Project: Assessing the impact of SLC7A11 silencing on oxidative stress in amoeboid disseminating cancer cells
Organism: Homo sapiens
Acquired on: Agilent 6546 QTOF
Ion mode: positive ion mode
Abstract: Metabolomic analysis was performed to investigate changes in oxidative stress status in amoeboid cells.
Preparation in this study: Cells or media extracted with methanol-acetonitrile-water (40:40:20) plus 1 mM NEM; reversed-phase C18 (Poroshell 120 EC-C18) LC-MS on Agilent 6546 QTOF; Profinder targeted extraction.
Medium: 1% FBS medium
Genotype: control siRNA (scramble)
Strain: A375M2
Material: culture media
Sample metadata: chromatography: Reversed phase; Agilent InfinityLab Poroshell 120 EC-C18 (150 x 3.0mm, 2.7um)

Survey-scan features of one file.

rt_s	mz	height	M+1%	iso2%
646	211.386	8.8e3	-	-
646	842.237	8.5e3	-	-
646	227.083	8.2e3	-	-
646	138.090	8.0e3	-	-
646	211.402	7.4e3	-	-
646	325.121	7.3e3	-	-
646	100.038	7.2e3	-	-
646	842.634	7.2e3	-	-
646	847.087	6.3e3	-	-
646	100.075	5.9e3	-	-
646	433.110	5.9e3	-	-
646	198.960	5.8e3	-	-
646	987.222	5.7e3	-	-
646	671.128	5.5e3	-	-
646	1051.815	5.3e3	-	-
646	807.373	5.2e3	-	-
647	183.148	3.1e4	-	-
647	655.162	1.3e4	40	-
647	647.019	1.1e4	-	-
647	455.079	9.8e3	-	-
647	493.035	9.5e3	-	-
647	509.003	9.2e3	-	-
647	212.035	9.0e3	-	-
647	557.244	5.9e3	-	-
647	842.643	5.6e3	-	-
647	156.092	5.4e3	-	-
647	136.074	5.4e3	-	-
647	334.136	5.2e3	-	-
648	383.168	1.4e4	-	-
648	417.034	1.0e4	-	-
648	1084.568	7.1e3	82	-
649	348.235	2.7e4	18	-
649	868.050	9.6e3	-	-
649	265.103	9.1e3	-	-
649	842.835	6.9e3	-	-
649	396.892	6.1e3	-	-
649	531.213	5.3e3	-	-
649	606.915	5.3e3	-	-
650	393.007	3.6e4	-	-
650	568.969	2.6e4	24	-
650	396.149	2.3e4	24	-
650	1084.055	2.3e4	75	-
650	867.444	2.1e4	-	-
650	867.641	1.9e4	-	-
650	1083.804	1.8e4	111	-
650	867.244	1.8e4	-	-
650	867.847	1.7e4	-	-
650	434.033	1.3e4	-	-
650	586.028	1.1e4	-	-
650	1083.551	1.0e4	-	-
650	119.918	1.0e4	-	-
650	189.018	9.9e3	-	-
650	303.961	9.7e3	-	-
650	867.045	9.4e3	-	-
650	1089.307	9.3e3	96	-
650	590.949	8.8e3	-	-
650	423.034	8.1e3	-	-
650	871.840	7.7e3	-	-
650	1090.051	7.1e3	-	-
650	323.144	6.7e3	-	-
650	764.118	6.3e3	-	-
650	766.914	5.7e3	-	-
650	766.904	5.1e3	-	-
650	199.051	5.1e3	-	-
650	921.999	5.1e3	-	-
651	197.509	1.4e4	-	-
651	410.069	1.3e4	-	-
651	400.027	8.3e3	-	-
651	329.046	5.1e3	-	-
652	497.154	1.5e4	-	-
652	385.216	1.4e4	-	-
652	716.426	7.8e3	-	-
654	803.456	1.7e4	34	-
654	781.474	6.6e3	-	-
655	456.175	1.5e4	-	-
655	478.157	7.0e3	-	-
656	701.486	2.0e4	36	-
657	113.070	2.4e4	-	-
657	183.147	2.2e4	-	-
657	112.111	2.2e4	-	-
657	296.157	1.7e4	-	-
657	229.152	1.6e4	-	-
657	551.233	1.2e4	-	-
657	138.090	8.1e3	-	-
657	1669.216	5.6e3	-	-
658	169.132	1.6e4	-	-
658	125.069	1.6e4	-	-
658	183.111	1.0e4	-	-
658	158.116	7.9e3	-	-
659	300.334	6.7e3	-	-
659	1669.153	5.7e3	-	-
660	327.116	8.4e3	-	-
661	348.113	1.0e4	-	-
662	1634.329	5.3e3	-	-
664	304.209	1.1e4	-	-
664	1636.826	5.7e3	-	-
664	1692.266	5.6e3	-	-
664	1685.059	5.4e3	-	-
667	456.174	8.9e3	-	-
667	236.897	6.4e3	-	-
